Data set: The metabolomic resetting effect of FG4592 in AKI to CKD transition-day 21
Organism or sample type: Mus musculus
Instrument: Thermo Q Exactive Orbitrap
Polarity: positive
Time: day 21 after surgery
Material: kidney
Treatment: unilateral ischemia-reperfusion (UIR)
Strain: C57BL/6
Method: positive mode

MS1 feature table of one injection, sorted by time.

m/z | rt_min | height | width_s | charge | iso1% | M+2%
144.1 | 1.74 | 1.0e6 | 8 | - | - | -
247.2 | 1.74 | 9.7e5 | 5 | - | - | -
204.1 | 1.74 | 9.3e5 | 10 | - | - | -
268.1 | 1.74 | 7.3e5 | 7 | - | - | -
223.1 | 1.74 | 5.4e5 | 7 | - | - | -
269.1 | 1.74 | 5.4e5 | 10 | - | - | -
153.1 | 1.74 | 3.6e5 | 10 | - | - | -
243.1 | 1.74 | 2.9e5 | 10 | - | - | -
238.0 | 1.76 | 2.3e6 | 6 | - | - | -
359.2 | 1.76 | 1.9e6 | 4 | 1 | 14 | -
119.0 | 1.76 | 1.8e6 | 6 | - | - | -
185.1 | 1.76 | 1.8e6 | 6 | - | - | -
229.1 | 1.76 | 1.4e6 | 8 | - | - | -
292.1 | 1.76 | 1.2e6 | 8 | - | - | -
174.1 | 1.76 | 9.2e5 | 6 | - | - | -
224.1 | 1.76 | 6.0e5 | 14 | - | - | -
244.1 | 1.76 | 4.5e5 | 8 | - | - | -
220.1 | 1.76 | 4.2e5 | 7 | - | - | -
254.1 | 1.76 | 3.9e5 | 6 | - | - | -
292.1 | 1.79 | 4.0e6 | 6 | 1 | 12 | -
234.1 | 1.79 | 3.8e6 | 4 | - | - | -
237.2 | 1.79 | 2.1e6 | 6 | - | - | -
321.1 | 1.79 | 2.0e6 | 7 | - | - | -
157.1 | 1.79 | 1.7e6 | 6 | - | - | -
141.1 | 1.79 | 1.6e6 | 11 | - | - | -
212.1 | 1.79 | 1.5e6 | 10 | - | - | -
248.1 | 1.79 | 9.3e5 | 7 | - | - | -
134.0 | 1.79 | 9.1e5 | 17 | - | - | -
217.1 | 1.79 | 8.0e5 | 7 | - | - | -
140.0 | 1.79 | 6.1e5 | 13 | - | - | -
152.1 | 1.79 | 5.8e5 | 13 | - | - | -
88.0 | 1.79 | 5.6e5 | 13 | - | - | -
101.1 | 1.79 | 4.4e5 | 6 | - | - | -
139.1 | 1.79 | 4.3e5 | 8 | - | - | -
255.1 | 1.79 | 3.3e5 | 6 | - | - | -
217.2 | 1.79 | 3.3e5 | 7 | - | - | -
749.3 | 1.79 | 2.8e5 | 13 | - | - | -
353.2 | 1.79 | 2.7e5 | 8 | - | - | -
148.1 | 1.81 | 2.7e6 | 7 | - | - | -
137.0 | 1.81 | 2.4e6 | 8 | - | - | -
185.1 | 1.81 | 2.4e6 | 6 | - | - | -
307.2 | 1.81 | 1.7e6 | 4 | - | - | -
218.1 | 1.81 | 1.7e6 | 4 | - | - | -
230.1 | 1.81 | 1.6e6 | 7 | - | - | -
247.2 | 1.81 | 1.0e6 | 6 | - | - | -
320.1 | 1.81 | 8.9e5 | 6 | - | - | -
260.1 | 1.81 | 8.5e5 | 17 | - | - | -
228.1 | 1.81 | 7.7e5 | 7 | - | - | -
223.0 | 1.81 | 7.7e5 | 6 | - | - | -
158.1 | 1.81 | 7.2e5 | 13 | - | - | -
258.1 | 1.81 | 5.5e5 | 6 | - | - | -
241.0 | 1.81 | 5.4e5 | 10 | - | - | -
293.1 | 1.81 | 5.4e5 | 14 | - | - | -
351.2 | 1.81 | 2.8e5 | 13 | - | - | -
338.1 | 1.81 | 2.6e5 | 9 | - | - | -
289.1 | 1.81 | 2.2e5 | 7 | - | - | -
170.1 | 1.83 | 3.9e6 | 6 | - | - | -
249.1 | 1.83 | 3.6e6 | 6 | - | - | -
173.1 | 1.83 | 1.9e6 | 6 | 1 | 20 | -
262.1 | 1.83 | 1.8e6 | 4 | - | - | -
164.0 | 1.83 | 1.8e6 | 6 | 1 | 17 | -
187.1 | 1.83 | 1.6e6 | 4 | 1 | 23 | -
130.1 | 1.83 | 1.5e6 | 7 | - | - | -
159.0 | 1.83 | 1.2e6 | 24 | - | - | -
224.1 | 1.83 | 7.3e5 | 9 | - | - | -
318.1 | 1.83 | 6.8e5 | 6 | - | - | -
194.1 | 1.83 | 6.4e5 | 7 | 1 | 16 | -
291.0 | 1.83 | 5.2e5 | 6 | - | - | -
219.1 | 1.83 | 5.1e5 | 4 | - | - | -
98.5 | 1.83 | 5.0e5 | 26 | - | - | -
147.1 | 1.83 | 5.0e5 | 11 | - | - | -
366.1 | 1.83 | 4.9e5 | 6 | - | - | -
105.1 | 1.83 | 3.4e5 | 10 | - | - | -
191.1 | 1.83 | 3.1e5 | 10 | - | - | -
379.2 | 1.83 | 2.8e5 | 22 | - | - | -
120.1 | 1.86 | 1.9e6 | 6 | - | - | -
324.2 | 1.86 | 1.2e6 | 16 | - | - | -
292.1 | 1.86 | 9.3e5 | 10 | - | - | -
187.1 | 1.86 | 7.9e5 | 6 | - | - | -
129.1 | 1.86 | 7.4e5 | 7 | - | - | -
160.0 | 1.86 | 6.6e5 | 21 | - | - | -
199.2 | 1.86 | 5.8e5 | 13 | - | - | -
184.1 | 1.86 | 5.6e5 | 10 | - | - | -
301.1 | 1.86 | 5.5e5 | 24 | - | - | -
140.1 | 1.86 | 4.6e5 | 6 | - | - | -
237.2 | 1.86 | 3.3e5 | 7 | - | - | -
88.1 | 1.86 | 2.8e5 | 20 | - | - | -
142.1 | 1.86 | 2.7e5 | 7 | - | - | -
211.9 | 1.86 | 2.4e5 | 18 | - | - | -
139.1 | 1.86 | 2.2e5 | 17 | - | - | -
113.1 | 1.86 | 2.2e5 | 16 | - | - | -
114.1 | 1.88 | 1.6e6 | 17 | - | - | -
237.2 | 1.88 | 3.9e5 | 17 | - | - | -
200.0 | 1.88 | 3.1e5 | 20 | - | - | -
262.1 | 1.90 | 2.0e6 | 7 | - | - | -
407.1 | 1.90 | 1.1e6 | 9 | - | - | -
155.1 | 1.90 | 6.9e5 | 9 | - | - | -
180.1 | 1.90 | 4.3e5 | 28 | - | - | -
112.1 | 1.90 | 3.3e5 | 10 | - | - | -
122.1 | 1.90 | 2.2e5 | 16 | - | - | -
127.0 | 1.93 | 2.9e6 | 4 | - | - | -
254.1 | 1.93 | 2.7e6 | 6 | 1 | 8 | -
170.1 | 1.93 | 2.0e6 | 6 | - | - | -
148.0 | 1.93 | 2.0e6 | 6 | - | - | -
174.1 | 1.93 | 1.9e6 | 6 | - | - | -
114.1 | 1.93 | 1.6e6 | 4 | 1 | 17 | -
174.1 | 1.93 | 1.3e6 | 7 | - | - | -
127.1 | 1.93 | 8.0e5 | 7 | - | - | -
129.1 | 1.93 | 6.1e5 | 229 | - | - | -
140.1 | 1.93 | 5.7e5 | 9 | - | - | -
143.1 | 1.93 | 5.1e5 | 13 | - | - | -
200.1 | 1.93 | 3.9e5 | 6 | - | - | -
187.1 | 1.93 | 3.7e5 | 11 | - | - | -
201.1 | 1.93 | 3.6e5 | 12 | - | - | -
181.1 | 1.93 | 2.6e5 | 7 | - | - | -
172.1 | 1.95 | 3.6e6 | 6 | 1 | 10 | -
190.1 | 1.95 | 2.9e6 | 6 | 1 | 5 | -
174.1 | 1.95 | 2.8e6 | 4 | - | - | -
128.1 | 1.95 | 1.8e6 | 15 | - | - | -
245.1 | 1.95 | 1.7e6 | 4 | - | - | -
172.1 | 1.95 | 1.5e6 | 7 | 1 | 21 | -
190.1 | 1.95 | 9.8e5 | 9 | 1 | 16 | -
252.1 | 1.95 | 9.4e5 | 7 | - | - | -
224.1 | 1.95 | 9.1e5 | 12 | - | - | -
351.2 | 1.95 | 7.5e5 | 4 | - | - | -
244.1 | 1.95 | 7.0e5 | 9 | - | - | -
155.1 | 1.95 | 6.5e5 | 6 | - | - | -
216.1 | 1.95 | 6.0e5 | 10 | - | - | -
184.1 | 1.95 | 5.9e5 | 12 | - | - | -
242.6 | 1.95 | 4.8e5 | 10 | - | - | -
98.1 | 1.95 | 4.7e5 | 7 | - | - | -
201.0 | 1.95 | 4.0e5 | 16 | - | - | -
181.0 | 1.95 | 4.0e5 | 4 | - | - | -
127.1 | 1.95 | 3.9e5 | 10 | - | - | -
221.1 | 1.95 | 3.7e5 | 13 | - | - | -
417.1 | 1.95 | 3.5e5 | 13 | - | - | -
154.1 | 1.95 | 3.4e5 | 10 | - | - | -
210.0 | 1.95 | 3.1e5 | 11 | - | - | -
213.1 | 1.95 | 2.5e5 | 14 | - | - | -
197.1 | 1.95 | 2.5e5 | 27 | - | - | -
96.0 | 1.95 | 2.4e5 | 87 | - | - | -
176.0 | 1.98 | 3.3e6 | 6 | 1 | 6 | -
148.1 | 1.98 | 3.2e6 | 12 | - | - | -
127.0 | 1.98 | 2.9e6 | 15 | - | - | -
283.1 | 1.98 | 2.9e6 | 4 | - | - | -
137.0 | 1.98 | 2.6e6 | 13 | - | - | -
120.1 | 1.98 | 2.3e6 | 10 | - | - | -
244.1 | 1.98 | 2.2e6 | 4 | - | - | -
112.1 | 1.98 | 1.8e6 | 4 | - | - | -
233.1 | 1.98 | 1.8e6 | 4 | - | - | -
256.1 | 1.98 | 1.7e6 | 4 | - | - | -
248.1 | 1.98 | 1.4e6 | 6 | - | - | -
216.1 | 1.98 | 1.2e6 | 6 | - | - | -
158.0 | 1.98 | 9.0e5 | 6 | - | - | -
213.1 | 1.98 | 8.7e5 | 9 | - | - | -
293.1 | 1.98 | 8.0e5 | 6 | - | - | -
231.2 | 1.98 | 7.7e5 | 9 | - | - | -
167.1 | 1.98 | 5.7e5 | 7 | - | - | -
111.1 | 1.98 | 4.7e5 | 41 | - | - | -
140.1 | 1.98 | 4.7e5 | 13 | - | - | -
261.1 | 1.98 | 2.6e5 | 6 | - | - | -
180.1 | 1.98 | 2.6e5 | 12 | - | - | -
112.1 | 2.00 | 1.7e6 | 9 | - | - | -
141.1 | 2.00 | 1.3e6 | 7 | - | - | -
223.1 | 2.00 | 5.7e5 | 18 | - | - | -
155.0 | 2.00 | 5.4e5 | 10 | - | - | -
434.1 | 2.00 | 5.3e5 | 6 | - | - | -
145.0 | 2.02 | 3.5e6 | 12 | - | - | -
306.1 | 2.02 | 6.3e5 | 9 | - | - | -
307.2 | 2.02 | 5.6e5 | 8 | - | - | -
219.1 | 2.05 | 3.3e6 | 5 | - | - | -
304.2 | 2.05 | 1.6e6 | 9 | - | - | -
193.0 | 2.05 | 1.0e6 | 41 | - | - | -
212.2 | 2.05 | 1.0e6 | 5 | - | - | -
276.1 | 2.05 | 1.0e6 | 9 | - | - | -
225.0 | 2.05 | 9.3e5 | 9 | - | - | -
425.1 | 2.05 | 8.9e5 | 11 | - | - | -
222.1 | 2.05 | 8.3e5 | 7 | - | - | -
188.1 | 2.05 | 5.9e5 | 7 | - | - | -
186.1 | 2.05 | 5.7e5 | 9 | - | - | -
209.1 | 2.05 | 5.5e5 | 13 | - | - | -
361.2 | 2.05 | 4.0e5 | 12 | - | - | -
248.1 | 2.05 | 2.7e5 | 12 | - | - | -
269.1 | 2.05 | 2.6e5 | 19 | - | - | -
385.1 | 2.07 | 4.3e6 | 3 | - | - | -
247.1 | 2.07 | 4.2e6 | 6 | 1 | 15 | -
226.1 | 2.07 | 3.7e6 | 4 | - | - | -
102.1 | 2.07 | 3.6e6 | 6 | - | - | -
161.1 | 2.07 | 3.4e6 | 11 | - | - | -
114.1 | 2.07 | 3.2e6 | 11 | - | - | -
261.1 | 2.07 | 3.0e6 | 6 | - | - | -
190.1 | 2.07 | 2.9e6 | 3 | - | - | -
216.1 | 2.07 | 2.8e6 | 5 | - | - | -
168.1 | 2.07 | 2.4e6 | 5 | - | - | -
186.1 | 2.07 | 2.4e6 | 3 | - | - | -
90.1 | 2.07 | 2.2e6 | 10 | - | - | -
354.0 | 2.07 | 2.1e6 | 5 | - | - | -
100.0 | 2.07 | 2.0e6 | 5 | - | - | -
123.1 | 2.07 | 1.9e6 | 39 | - | - | -
340.1 | 2.07 | 1.9e6 | 3 | - | - | -
245.1 | 2.07 | 1.7e6 | 7 | 1 | 28 | -
296.0 | 2.07 | 1.5e6 | 3 | 1 | 30 | -
186.1 | 2.07 | 1.4e6 | 5 | - | - | -
218.1 | 2.07 | 1.2e6 | 4 | - | - | -
218.1 | 2.07 | 1.2e6 | 5 | - | - | -
143.1 | 2.07 | 1.2e6 | 5 | - | - | -
157.1 | 2.07 | 1.1e6 | 7 | - | - | -
170.1 | 2.07 | 1.1e6 | 8 | - | - | -
230.1 | 2.07 | 1.1e6 | 5 | - | - | -
201.1 | 2.07 | 1.1e6 | 7 | - | - | -
219.1 | 2.07 | 1.1e6 | 3 | - | - | -
154.0 | 2.07 | 1.1e6 | 7 | - | - | -
245.1 | 2.07 | 1.0e6 | 6 | - | - | -
260.2 | 2.07 | 1.0e6 | 3 | - | - | -
147.0 | 2.07 | 1.0e6 | 6 | - | - | -
199.1 | 2.07 | 1.0e6 | 5 | - | - | -
364.1 | 2.07 | 9.9e5 | 7 | - | - | -
307.1 | 2.07 | 8.9e5 | 5 | - | - | -
324.1 | 2.07 | 8.2e5 | 4 | - | - | -
230.1 | 2.07 | 6.0e5 | 9 | - | - | -
245.1 | 2.07 | 4.7e5 | 6 | - | - | -
141.1 | 2.07 | 3.8e5 | 9 | - | - | -
201.1 | 2.07 | 3.7e5 | 7 | - | - | -
225.1 | 2.07 | 3.5e5 | 9 | - | - | -
228.1 | 2.07 | 3.4e5 | 13 | - | - | -
100.1 | 2.07 | 2.7e5 | 35 | - | - | -
122.1 | 2.07 | 2.7e5 | 45 | - | - | -
326.1 | 2.08 | 3.2e6 | 5 | 1 | 11 | -
362.1 | 2.08 | 2.8e6 | 5 | - | - | -
131.1 | 2.08 | 2.5e6 | 5 | - | - | -
226.1 | 2.08 | 2.1e6 | 6 | - | - | -
276.1 | 2.08 | 1.9e6 | 5 | - | - | -
196.1 | 2.08 | 1.8e6 | 4 | - | - | -
277.1 | 2.08 | 1.8e6 | 5 | - | - | -
92.7 | 2.08 | 1.7e6 | 3 | - | - | -
241.2 | 2.08 | 1.7e6 | 9 | - | - | -
365.2 | 2.08 | 1.5e6 | 5 | - | - | -
189.1 | 2.08 | 1.5e6 | 9 | - | - | -
404.0 | 2.08 | 1.3e6 | 5 | - | - | -
193.1 | 2.08 | 1.1e6 | 6 | - | - | -
227.1 | 2.08 | 1.1e6 | 5 | - | - | -
255.1 | 2.08 | 9.5e5 | 6 | - | - | -
169.1 | 2.08 | 9.3e5 | 5 | - | - | -
214.1 | 2.08 | 8.8e5 | 3 | - | - | -
238.1 | 2.08 | 8.1e5 | 10 | - | - | -
156.1 | 2.08 | 7.2e5 | 7 | - | - | -
180.1 | 2.08 | 4.5e5 | 10 | - | - | -
266.1 | 2.08 | 3.0e5 | 17 | - | - | -
211.1 | 2.08 | 2.9e5 | 6 | - | - | -
326.1 | 2.11 | 3.4e6 | 6 | 1 | 10 | -
118.1 | 2.11 | 2.2e6 | 5 | - | - | -
114.1 | 2.11 | 1.8e6 | 7 | - | - | -
194.1 | 2.11 | 1.7e6 | 6 | - | - | -
120.1 | 2.11 | 1.6e6 | 7 | - | - | -
164.1 | 2.11 | 1.2e6 | 7 | - | - | -
91.1 | 2.11 | 8.5e5 | 5 | - | - | -
84.1 | 2.11 | 7.1e5 | 17 | - | - | -
107.1 | 2.11 | 6.5e5 | 10 | - | - | -
229.1 | 2.11 | 5.9e5 | 9 | - | - | -
99.1 | 2.11 | 5.7e5 | 6 | - | - | -
172.1 | 2.11 | 2.6e5 | 10 | - | - | -
136.1 | 2.13 | 2.7e6 | 10 | - | - | -
267.1 | 2.13 | 2.6e6 | 5 | - | - | -
104.1 | 2.13 | 2.2e6 | 28 | - | - | -
148.0 | 2.13 | 1.9e6 | 12 | - | - | -
269.1 | 2.13 | 1.8e6 | 8 | - | - | -
460.2 | 2.13 | 1.7e6 | 5 | - | - | -
128.1 | 2.13 | 1.7e6 | 8 | - | - | -
95.0 | 2.13 | 7.9e5 | 5 | - | - | -
137.1 | 2.15 | 4.2e6 | 6 | - | - | -
101.1 | 2.15 | 1.9e6 | 6 | - | - | -
164.1 | 2.15 | 9.1e5 | 10 | - | - | -
83.1 | 2.15 | 6.7e5 | 49 | - | - | -
110.0 | 2.15 | 6.6e5 | 25 | - | - | -
162.1 | 2.15 | 5.5e5 | 4 | - | - | -
281.2 | 2.15 | 3.8e5 | 15 | - | - | -
169.1 | 2.15 | 3.6e5 | 10 | - | - | -
142.1 | 2.15 | 3.0e5 | 6 | - | - | -
426.1 | 2.15 | 2.4e5 | 14 | - | - | -
88.1 | 2.15 | 2.4e5 | 6 | - | - | -
127.0 | 2.17 | 2.2e6 | 8 | - | - | -
145.1 | 2.17 | 2.2e6 | 7 | - | - | -
324.2 | 2.17 | 1.9e6 | 7 | - | - | -
144.1 | 2.17 | 1.2e6 | 13 | - | - | -
174.1 | 2.17 | 9.8e5 | 6 | - | - | -
127.1 | 2.17 | 7.5e5 | 6 | - | - | -
156.0 | 2.17 | 6.3e5 | 16 | 1 | 20 | -
190.1 | 2.17 | 4.7e5 | 12 | - | - | -
90.5 | 2.17 | 4.0e5 | 59 | - | - | -
114.1 | 2.20 | 1.4e6 | 13 | - | - | -
155.0 | 2.20 | 1.0e6 | 53 | - | - | -
148.1 | 2.20 | 7.9e5 | 7 | - | - | -
110.1 | 2.20 | 3.4e5 | 13 | - | - | -
140.0 | 2.20 | 2.9e5 | 27 | - | - | -
142.1 | 2.20 | 2.8e5 | 10 | - | - | -
112.1 | 2.20 | 2.7e5 | 39 | - | - | -
170.1 | 2.20 | 2.3e5 | 27 | - | - | -
171.1 | 2.22 | 1.7e6 | 9 | - | - | -
87.0 | 2.22 | 1.6e6 | 10 | - | - | -
126.0 | 2.22 | 8.7e5 | 12 | - | - | -
232.1 | 2.22 | 5.3e5 | 8 | - | - | -
455.1 | 2.22 | 3.8e5 | 16 | - | - | -
234.9 | 2.22 | 2.6e5 | 23 | - | - | -
116.1 | 2.25 | 2.8e6 | 23 | 1 | 7 | -
99.0 | 2.25 | 2.2e6 | 23 | 1 | 9 | -
128.1 | 2.25 | 1.4e6 | 13 | - | - | -
130.1 | 2.25 | 9.2e5 | 19 | 1 | 13 | -
90.1 | 2.25 | 7.7e5 | 26 | - | - | -
120.1 | 2.25 | 5.4e5 | 6 | - | - | -
277.1 | 2.25 | 4.2e5 | 12 | - | - | -
237.2 | 2.25 | 3.9e5 | 10 | - | - | -
147.1 | 2.25 | 3.7e5 | 10 | - | - | -
140.1 | 2.25 | 3.5e5 | 9 | - | - | -
127.0 | 2.27 | 2.4e6 | 6 | - | - | -
136.0 | 2.27 | 1.1e6 | 6 | - | - | -
127.1 | 2.27 | 7.3e5 | 7 | - | - | -
140.0 | 2.27 | 2.8e5 | 18 | - | - | -
276.1 | 2.30 | 7.2e5 | 6 | - | - | -
247.1 | 2.30 | 4.6e5 | 12 | - | - | -
129.1 | 2.30 | 3.2e5 | 12 | - | - | -
148.1 | 2.32 | 7.2e5 | 38 | 1 | 19 | -
263.1 | 2.32 | 5.0e5 | 7 | - | - | -
99.1 | 2.32 | 3.9e5 | 22 | - | - | -
203.1 | 2.32 | 3.2e5 | 10 | - | - | -
224.1 | 2.35 | 9.9e5 | 12 | - | - | -
120.1 | 2.35 | 9.3e5 | 9 | - | - | -
364.1 | 2.35 | 5.0e5 | 9 | - | - | -
174.1 | 2.35 | 3.7e5 | 11 | - | - | -
221.1 | 2.35 | 3.2e5 | 16 | - | - | -
98.1 | 2.35 | 3.0e5 | 11 | - | - | -
262.1 | 2.35 | 2.8e5 | 13 | - | - | -
127.0 | 2.37 | 2.7e6 | 10 | - | - | -
171.1 | 2.37 | 1.7e6 | 11 | - | - | -
114.1 | 2.37 | 1.4e6 | 6 | - | - | -
128.1 | 2.37 | 1.4e6 | 6 | - | - | -
144.1 | 2.37 | 1.1e6 | 16 | - | - | -
160.0 | 2.37 | 7.6e5 | 21 | - | - | -
151.1 | 2.37 | 7.6e5 | 7 | - | - | -
341.0 | 2.37 | 5.8e5 | 10 | - | - | -
132.1 | 2.37 | 5.4e5 | 14 | - | - | -
189.1 | 2.37 | 2.2e5 | 13 | - | - | -
194.1 | 2.39 | 3.3e6 | 11 | 1 | 14 | -
324.2 | 2.39 | 2.8e6 | 13 | 1 | 19 | -
205.1 | 2.39 | 2.5e6 | 26 | - | - | -
204.1 | 2.39 | 1.4e6 | 6 | - | - | -
314.1 | 2.39 | 1.1e6 | 20 | - | - | -
120.1 | 2.39 | 5.4e5 | 53 | - | - | -
140.1 | 2.39 | 4.3e5 | 35 | - | - | -
158.1 | 2.39 | 3.8e5 | 7 | - | - | -
250.1 | 2.39 | 2.5e5 | 10 | - | - | -
203.1 | 2.39 | 2.1e5 | 22 | - | - | -
86.1 | 2.42 | 3.9e6 | 4 | - | - | -
213.1 | 2.42 | 2.2e6 | 7 | - | - | -
102.1 | 2.42 | 1.9e6 | 22 | 1 | 7 | -
114.0 | 2.42 | 1.4e6 | 272 | 1 | 16 | -
114.1 | 2.42 | 1.3e6 | 11 | - | - | -
126.1 | 2.42 | 9.2e5 | 55 | 1 | 14 | -
129.0 | 2.42 | 8.1e5 | 36 | - | - | -
263.1 | 2.42 | 7.8e5 | 7 | - | - | -
301.1 | 2.42 | 6.4e5 | 32 | 1 | 20 | -
137.1 | 2.42 | 4.3e5 | 9 | - | - | -
160.1 | 2.42 | 3.7e5 | 23 | - | - | -
147.1 | 2.42 | 3.5e5 | 16 | - | - | -
231.0 | 2.42 | 2.6e5 | 10 | - | - | -
135.1 | 2.42 | 2.6e5 | 21 | - | - | -
135.0 | 2.42 | 2.4e5 | 13 | - | - | -
174.1 | 2.42 | 2.1e5 | 19 | - | - | -
276.1 | 2.44 | 2.5e6 | 16 | 1 | 13 | -
153.0 | 2.44 | 1.8e6 | 7 | - | - | -
120.1 | 2.44 | 8.3e5 | 9 | - | - | -
166.1 | 2.44 | 6.1e5 | 14 | - | - | -
276.1 | 2.44 | 3.9e5 | 9 | - | - | -
234.0 | 2.44 | 3.0e5 | 10 | 1 | 27 | 27
317.1 | 2.44 | 3.0e5 | 35 | - | - | -
262.0 | 2.44 | 2.9e5 | 16 | - | - | -
87.1 | 2.46 | 8.3e5 | 6 | - | - | -
120.1 | 2.46 | 6.3e5 | 17 | - | - | -
216.1 | 2.46 | 5.3e5 | 7 | 1 | 22 | -
132.1 | 2.46 | 4.7e5 | 10 | - | - | -
148.1 | 2.46 | 2.2e5 | 42 | - | - | -
127.0 | 2.49 | 2.8e6 | 6 | - | - | -
213.1 | 2.49 | 2.1e6 | 7 | - | - | -
151.1 | 2.49 | 1.7e6 | 9 | - | - | -
99.0 | 2.49 | 1.1e6 | 4 | - | - | -
104.1 | 2.49 | 9.2e5 | 9 | - | - | -
127.1 | 2.49 | 8.7e5 | 6 | - | - | -
183.0 | 2.49 | 6.2e5 | 6 | - | - | -
171.1 | 2.51 | 1.7e6 | 10 | - | - | -
153.1 | 2.51 | 1.5e6 | 6 | - | - | -
114.1 | 2.51 | 1.4e6 | 16 | - | - | -
128.1 | 2.51 | 1.3e6 | 14 | - | - | -
391.3 | 2.51 | 9.5e5 | 236 | - | - | -
160.0 | 2.51 | 6.0e5 | 4 | 1 | 20 | -
237.2 | 2.51 | 4.5e5 | 19 | - | - | -
131.1 | 2.51 | 4.2e5 | 6 | - | - | -
231.2 | 2.51 | 4.0e5 | 8 | - | - | -
187.1 | 2.51 | 3.4e5 | 28 | - | - | -
112.1 | 2.51 | 2.6e5 | 42 | - | - | -
102.1 | 2.53 | 1.7e6 | 64 | - | - | -
138.1 | 2.53 | 4.3e5 | 6 | - | - | -
